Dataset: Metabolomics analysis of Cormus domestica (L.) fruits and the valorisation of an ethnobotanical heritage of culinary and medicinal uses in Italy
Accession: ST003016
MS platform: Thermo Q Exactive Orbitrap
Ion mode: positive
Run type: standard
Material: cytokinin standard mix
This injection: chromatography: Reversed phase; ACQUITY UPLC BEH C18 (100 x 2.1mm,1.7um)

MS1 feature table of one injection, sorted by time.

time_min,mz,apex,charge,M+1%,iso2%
0.50,128.070,4.7e5,-,-,-
0.50,170.117,4.1e5,-,-,-
0.50,135.044,3.4e5,-,-,-
0.50,164.107,3.4e5,-,-,-
0.50,231.084,3.1e5,-,-,-
0.50,154.086,2.9e5,-,-,-
0.50,130.122,2.8e5,-,-,-
0.50,141.066,2.8e5,-,-,-
0.50,191.022,6.0e5,-,-,-
0.50,152.107,4.5e5,-,-,-
0.50,180.102,4.5e5,-,-,-
0.50,131.070,4.4e5,-,-,-
0.50,184.989,3.2e5,-,-,-
0.50,137.046,2.9e5,-,-,-
0.51,107.070,2.3e6,-,-,-
0.51,113.060,1.0e6,-,-,-
0.51,89.060,1.0e6,-,-,-
0.51,138.055,8.3e5,-,-,-
0.51,141.054,3.7e5,-,-,-
0.51,169.046,3.6e5,-,-,-
0.52,123.055,1.5e6,-,-,-
0.52,124.039,1.1e6,-,-,-
0.52,146.154,6.4e5,-,-,-
0.52,217.104,6.1e5,-,-,-
0.52,130.086,5.6e5,-,-,-
0.52,144.138,4.8e5,-,-,-
0.52,196.154,4.2e5,-,-,-
0.52,126.055,4.1e5,-,-,-
0.52,156.138,3.9e5,-,-,-
0.52,240.180,3.8e5,-,-,-
0.52,144.065,3.7e5,-,-,-
0.52,133.034,2.5e6,1,13,18
0.52,136.989,2.2e6,-,-,-
0.52,127.979,1.4e6,-,-,-
0.52,126.981,1.1e6,-,-,-
0.52,208.133,8.3e5,-,-,-
0.52,145.990,7.2e5,-,-,-
0.52,152.128,6.5e5,-,-,-
0.52,151.005,6.1e5,-,-,-
0.52,158.012,5.2e5,-,-,-
0.52,175.988,4.8e5,-,-,-
0.52,154.955,4.5e5,-,-,-
0.52,186.012,3.0e5,-,-,-
0.52,119.987,2.7e5,-,-,-
0.53,174.032,3.4e5,-,-,-
0.53,151.045,2.6e5,-,-,-
0.57,148.976,9.1e5,-,-,-
0.57,157.018,6.0e5,-,-,-
0.58,171.979,8.0e5,-,-,-
0.58,180.979,2.6e5,-,-,-
0.58,158.017,5.5e5,-,-,-
0.58,166.964,3.5e5,-,-,-
0.60,153.054,7.0e5,-,-,-
0.60,128.951,4.1e5,-,-,-
0.61,148.976,1.1e6,-,-,-
0.64,148.976,1.3e6,-,-,-
0.64,153.054,7.6e5,-,-,-
0.64,143.034,4.6e5,-,-,-
0.65,136.953,1.1e6,-,-,-
0.65,152.969,4.6e5,-,-,-
0.66,134.958,2.7e5,-,-,-
0.67,191.972,1.9e6,-,-,-
0.68,153.054,7.8e5,-,-,-
0.68,155.081,3.2e5,-,-,-
0.68,239.237,4.7e5,-,-,-
0.68,135.023,3.1e5,-,-,-
0.69,177.992,1.7e6,-,-,-
0.69,146.081,8.1e5,-,-,-
0.69,146.974,2.6e5,-,-,-
0.70,185.012,3.0e5,-,-,-
0.71,168.997,4.8e5,-,-,-
0.71,163.018,7.5e5,-,-,-
0.71,201.023,7.3e5,-,-,-
0.71,155.974,3.7e5,-,-,-
0.72,186.992,6.8e5,-,-,-
0.72,121.065,6.5e5,-,-,-
0.72,75.044,6.4e5,-,-,-
0.75,148.976,1.2e6,-,-,-
0.76,153.054,7.0e5,-,-,-
0.76,200.972,6.3e5,-,-,-
0.76,146.980,1.1e6,-,-,-
0.76,252.973,7.7e5,-,-,-
0.76,250.971,4.0e5,-,-,-
0.76,251.973,3.0e5,-,-,-
0.78,130.050,8.2e5,-,-,-
0.78,153.054,7.0e5,-,-,-
0.78,154.044,4.2e5,-,-,-
0.78,121.051,2.6e5,-,-,-
0.80,182.985,5.8e5,-,-,-
0.80,168.013,2.8e5,-,-,-
0.80,158.003,2.6e5,-,-,-
0.84,108.958,4.3e5,-,-,-
0.85,152.047,1.3e6,-,-,-
0.85,153.054,8.1e5,-,-,-
0.85,436.342,7.3e5,-,-,-
0.85,327.337,3.0e5,-,-,-
0.92,87.044,8.9e5,-,-,-
0.99,150.951,3.2e5,-,-,-
1.01,148.976,1.4e6,-,-,-
1.01,153.054,8.6e5,-,-,-
